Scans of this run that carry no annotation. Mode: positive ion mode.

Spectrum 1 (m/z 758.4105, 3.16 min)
344.172 1.00,
588.304 0.31,
227.087 0.26,
217.119 0.19,
268.150 0.18,
345.178 0.14,
199.089 0.12,
245.111 0.11,
589.307 0.10,
415.228 0.09

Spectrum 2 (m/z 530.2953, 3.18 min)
229.138 1.00,
155.060 0.50,
127.062 0.42,
230.142 0.17,
70.034 0.15,
284.124 0.10,
156.064 0.07,
120.054 0.06,
217.118 0.06,
274.143 0.06

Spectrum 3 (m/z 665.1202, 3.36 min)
355.035 1.00,
333.054 0.36,
356.038 0.23,
385.040 0.07,
355.159 0.06,
622.017 0.05,
334.064 0.04,
353.145 0.04,
311.069 0.04

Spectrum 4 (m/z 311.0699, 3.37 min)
156.055 1.00,
108.018 0.41,
155.990 0.35,
92.021 0.26,
311.069 0.16,
245.088 0.10,
154.039 0.10,
173.038 0.09,
218.006 0.09,
155.047 0.07

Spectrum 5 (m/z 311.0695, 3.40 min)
156.055 1.00,
108.018 0.37,
155.989 0.37,
92.021 0.25,
311.069 0.14,
245.088 0.12,
218.006 0.11,
154.039 0.08,
173.039 0.07,
157.057 0.06

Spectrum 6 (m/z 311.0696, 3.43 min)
156.055 1.00,
155.990 0.40,
108.018 0.36,
311.070 0.21,
92.022 0.19,
154.040 0.13,
245.088 0.10,
173.039 0.10,
218.006 0.09,
230.065 0.06

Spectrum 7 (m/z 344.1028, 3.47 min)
298.060 1.00,
270.062 0.96,
316.069 0.33,
299.061 0.11,
271.070 0.09,
317.076 0.09,
185.067 0.05,
256.043 0.05,
288.072 0.05,
298.017 0.04

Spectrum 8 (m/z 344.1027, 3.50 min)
270.063 1.00,
298.060 0.19,
271.065 0.14,
316.069 0.08,
288.074 0.06,
186.071 0.06,
185.065 0.06,
214.068 0.05,
272.079 0.04,
198.074 0.04

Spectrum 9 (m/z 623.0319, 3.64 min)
540.004 1.00,
623.032 1.00,
477.985 0.41,
558.015 0.34,
475.988 0.21,
393.962 0.21,
455.983 0.20,
413.969 0.15,
415.967 0.12,
541.007 0.11

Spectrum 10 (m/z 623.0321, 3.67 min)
623.032 1.00,
540.004 0.97,
477.985 0.40,
558.014 0.35,
393.963 0.24,
475.988 0.23,
455.983 0.19,
415.966 0.17,
413.970 0.13,
331.943 0.11

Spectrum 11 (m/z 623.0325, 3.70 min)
623.031 1.00,
540.005 0.91,
477.986 0.36,
558.016 0.31,
393.964 0.21,
475.990 0.19,
455.984 0.17,
415.965 0.13,
413.971 0.11,
331.946 0.10

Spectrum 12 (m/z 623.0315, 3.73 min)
623.032 1.00,
540.004 0.98,
477.985 0.36,
558.014 0.35,
393.964 0.20,
475.990 0.19,
455.983 0.18,
413.969 0.14,
331.943 0.11,
415.965 0.11

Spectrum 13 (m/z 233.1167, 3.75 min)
218.092 1.00,
203.067 0.80,
191.066 0.76,
233.116 0.69,
205.083 0.58,
204.075 0.57,
91.026 0.36,
217.084 0.31,
105.043 0.29,
178.058 0.28

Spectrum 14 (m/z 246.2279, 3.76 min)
246.227 1.00,
228.215 0.26,
180.154 0.12,
110.071 0.11,
88.047 0.10,
106.061 0.08,
202.202 0.07,
95.057 0.07,
163.127 0.06,
198.163 0.06

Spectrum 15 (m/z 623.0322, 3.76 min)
623.031 1.00,
540.003 0.85,
477.984 0.31,
558.015 0.26,
475.990 0.19,
393.963 0.19,
455.982 0.18,
415.965 0.13,
413.969 0.11,
331.944 0.09

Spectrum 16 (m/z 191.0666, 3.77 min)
191.066 1.00,
189.051 0.46,
165.049 0.26,
178.057 0.06,
166.052 0.02,
115.028 0.02,
152.040 0.02

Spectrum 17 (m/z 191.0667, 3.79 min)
191.066 1.00,
189.051 0.48,
165.049 0.27,
178.057 0.05,
166.053 0.04

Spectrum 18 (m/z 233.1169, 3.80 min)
218.092 1.00,
203.068 0.85,
191.067 0.77,
204.075 0.60,
233.116 0.48,
91.026 0.48,
205.083 0.43,
217.085 0.33,
178.058 0.25,
117.044 0.25

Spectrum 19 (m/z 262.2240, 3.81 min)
214.200 1.00,
262.223 0.34,
88.047 0.18,
118.061 0.08,
215.201 0.08

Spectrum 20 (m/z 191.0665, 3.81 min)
191.067 1.00,
189.052 0.50,
165.049 0.18,
128.036 0.07,
178.058 0.06,
135.020 0.04,
146.036 0.04,
84.048 0.04,
166.054 0.03

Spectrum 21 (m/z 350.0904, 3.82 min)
350.091 1.00,
334.100 0.03,
322.057 0.03

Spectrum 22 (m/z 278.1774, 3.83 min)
191.067 1.00,
233.117 0.84,
117.045 0.74,
218.092 0.68,
105.043 0.62,
205.083 0.58,
91.026 0.48,
278.177 0.45,
155.064 0.39,
179.065 0.37

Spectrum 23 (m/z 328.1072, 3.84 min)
282.064 1.00,
300.074 0.33,
283.068 0.15,
284.078 0.06,
198.073 0.05

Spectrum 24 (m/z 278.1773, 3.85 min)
191.067 1.00,
233.117 0.83,
117.044 0.70,
218.092 0.68,
105.043 0.63,
205.083 0.53,
91.026 0.51,
278.178 0.42,
155.064 0.39,
179.065 0.34

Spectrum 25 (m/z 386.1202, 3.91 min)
229.092 1.00,
230.098 0.67,
386.120 0.53,
231.107 0.40,
232.110 0.10,
293.057 0.10,
153.054 0.10,
155.989 0.08,
197.062 0.07,
114.039 0.07

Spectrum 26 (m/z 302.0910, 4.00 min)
256.045 1.00,
172.054 0.11,
257.050 0.11,
274.056 0.11,
200.052 0.10,
275.061 0.05

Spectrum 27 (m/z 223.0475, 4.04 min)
208.994 1.00,
207.015 0.86,
190.983 0.62,
208.016 0.17,
209.996 0.14,
210.993 0.13,
192.980 0.09,
191.984 0.09,
151.002 0.06,
162.950 0.06

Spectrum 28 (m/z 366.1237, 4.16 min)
366.121 1.00,
323.098 0.52,
322.095 0.36,
268.082 0.29,
328.094 0.11,
269.086 0.06,
336.108 0.05,
324.097 0.05,
338.090 0.04,
159.091 0.04

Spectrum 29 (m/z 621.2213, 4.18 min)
322.094 1.00,
323.098 0.20,
540.005 0.08

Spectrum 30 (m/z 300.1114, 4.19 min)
268.083 1.00,
269.087 0.13,
212.090 0.12,
184.093 0.06

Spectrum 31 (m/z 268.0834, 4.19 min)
268.083 1.00,
184.093 0.62,
212.089 0.48,
213.092 0.08,
185.097 0.07,
156.059 0.04,
196.094 0.03

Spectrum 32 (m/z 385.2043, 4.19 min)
268.083 1.00,
86.068 0.23,
269.085 0.18,
323.095 0.09,
286.098 0.05

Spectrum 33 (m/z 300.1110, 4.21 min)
268.083 1.00,
269.087 0.17,
212.090 0.14,
184.095 0.06,
286.094 0.04

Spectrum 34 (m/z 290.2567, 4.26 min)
242.233 1.00,
290.255 0.49,
88.047 0.30,
243.236 0.17,
118.062 0.13,
272.247 0.06,
122.055 0.04

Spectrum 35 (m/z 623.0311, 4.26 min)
623.030 1.00,
540.004 0.81,
477.986 0.32,
558.015 0.31,
475.990 0.18,
393.963 0.17,
455.984 0.17,
415.965 0.12,
413.970 0.11,
541.005 0.10

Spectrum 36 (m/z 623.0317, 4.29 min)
623.030 1.00,
540.004 0.91,
477.986 0.34,
558.015 0.29,
455.984 0.19,
475.989 0.19,
393.963 0.18,
413.970 0.13,
415.968 0.10,
331.943 0.10

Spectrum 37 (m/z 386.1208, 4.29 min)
229.092 1.00,
386.120 0.44,
230.099 0.39,
231.107 0.36,
108.017 0.15,
215.076 0.14,
202.079 0.11,
106.039 0.10,
155.987 0.08,
293.057 0.08

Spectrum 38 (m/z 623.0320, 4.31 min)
623.032 1.00,
540.003 0.96,
477.984 0.35,
558.015 0.31,
393.963 0.21,
475.988 0.19,
455.983 0.14,
413.970 0.12,
415.966 0.12,
331.944 0.09

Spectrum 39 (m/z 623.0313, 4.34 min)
623.031 1.00,
540.004 0.87,
477.986 0.34,
558.015 0.28,
475.988 0.21,
393.962 0.20,
455.983 0.18,
415.967 0.12,
413.969 0.11,
331.943 0.10

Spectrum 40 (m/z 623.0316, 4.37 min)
623.032 1.00,
540.003 0.86,
477.985 0.33,
558.015 0.33,
475.989 0.18,
455.982 0.18,
393.961 0.15,
413.971 0.13,
415.967 0.13,
331.944 0.10

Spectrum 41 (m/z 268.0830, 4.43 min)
268.083 1.00,
184.093 0.53,
212.090 0.48,
185.096 0.07,
213.093 0.06,
196.094 0.03

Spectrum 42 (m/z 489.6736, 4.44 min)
342.108 1.00,
333.102 0.56,
328.092 0.27,
489.674 0.24,
319.086 0.11,
343.110 0.11,
314.075 0.09,
268.083 0.08,
334.104 0.06

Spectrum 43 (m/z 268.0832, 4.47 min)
268.083 1.00,
184.093 0.62,
212.090 0.54,
185.096 0.08,
213.093 0.07,
196.094 0.03

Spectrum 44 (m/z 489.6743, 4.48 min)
342.107 1.00,
328.093 0.26,
333.102 0.25,
336.109 0.15,
489.673 0.13,
343.109 0.12,
314.074 0.10,
319.086 0.09,
268.080 0.08,
334.102 0.06

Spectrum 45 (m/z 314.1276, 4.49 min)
268.083 1.00,
269.087 0.14,
212.090 0.11

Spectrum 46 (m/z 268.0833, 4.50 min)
268.083 1.00,
184.093 0.57,
212.090 0.54,
185.096 0.07,
213.094 0.06,
196.094 0.03,
197.064 0.03

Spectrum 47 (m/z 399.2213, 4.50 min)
268.083 1.00,
86.067 0.15,
269.087 0.12,
334.086 0.08,
316.073 0.07,
337.112 0.06,
280.052 0.05,
298.063 0.04

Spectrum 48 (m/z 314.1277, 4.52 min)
268.083 1.00,
269.087 0.15,
212.090 0.10

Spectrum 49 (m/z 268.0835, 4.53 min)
268.083 1.00,
184.092 0.66,
212.089 0.60,
213.092 0.07,
185.096 0.07,
196.093 0.05

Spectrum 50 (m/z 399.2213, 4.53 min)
268.083 1.00,
269.086 0.17,
86.067 0.15,
337.114 0.07,
334.086 0.07,
336.109 0.05,
286.095 0.05,
316.076 0.05,
280.054 0.04

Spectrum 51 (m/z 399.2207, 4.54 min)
268.083 1.00,
86.067 0.23,
269.087 0.16,
337.115 0.10,
334.086 0.07,
286.094 0.07,
316.076 0.05,
298.062 0.05,
280.051 0.05

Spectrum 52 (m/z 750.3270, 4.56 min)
336.111 1.00,
437.186 0.21,
337.113 0.20,
438.193 0.07

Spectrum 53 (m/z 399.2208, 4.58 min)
268.083 1.00,
269.087 0.28,
86.068 0.17,
334.087 0.12,
337.111 0.10,
286.096 0.09,
336.114 0.07,
316.070 0.06,
280.051 0.06,
298.065 0.05

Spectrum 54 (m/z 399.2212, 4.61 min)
268.082 1.00,
86.067 0.20,
269.088 0.17,
336.113 0.09,
337.113 0.08,
286.094 0.05,
314.127 0.05,
315.126 0.04

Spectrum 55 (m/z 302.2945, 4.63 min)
302.294 1.00,
284.284 0.22,
88.047 0.11,
106.060 0.08,
268.082 0.04,
285.288 0.04,
85.074 0.03,
81.041 0.03

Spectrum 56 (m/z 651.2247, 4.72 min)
337.095 1.00,
336.111 0.42,
338.099 0.21

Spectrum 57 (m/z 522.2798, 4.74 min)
337.264 1.00,
338.268 0.31,
263.222 0.14,
154.988 0.13,
173.000 0.13,
350.263 0.11,
98.957 0.10,
88.010 0.08,
184.054 0.05,
133.077 0.05

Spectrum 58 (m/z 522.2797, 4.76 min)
337.263 1.00,
338.268 0.26,
154.989 0.23,
173.000 0.19,
263.224 0.18,
350.259 0.17,
184.054 0.11,
95.057 0.10,
109.076 0.09,
106.023 0.08

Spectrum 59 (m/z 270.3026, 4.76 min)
270.301 1.00,
186.203 0.26,
184.092 0.14,
268.084 0.07,
212.091 0.07,
136.036 0.03,
187.207 0.02,
209.094 0.02,
184.186 0.02

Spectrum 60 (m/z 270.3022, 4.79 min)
270.301 1.00,
186.203 0.25,
184.092 0.23,
268.083 0.18,
212.089 0.16,
136.037 0.06,
130.979 0.04,
156.059 0.04

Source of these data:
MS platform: impact HD
Study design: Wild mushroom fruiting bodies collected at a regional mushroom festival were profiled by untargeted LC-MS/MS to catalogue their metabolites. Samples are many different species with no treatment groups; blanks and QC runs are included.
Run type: pooled QC
Study: Mount Pisgah Mushrooms 2019 Samples
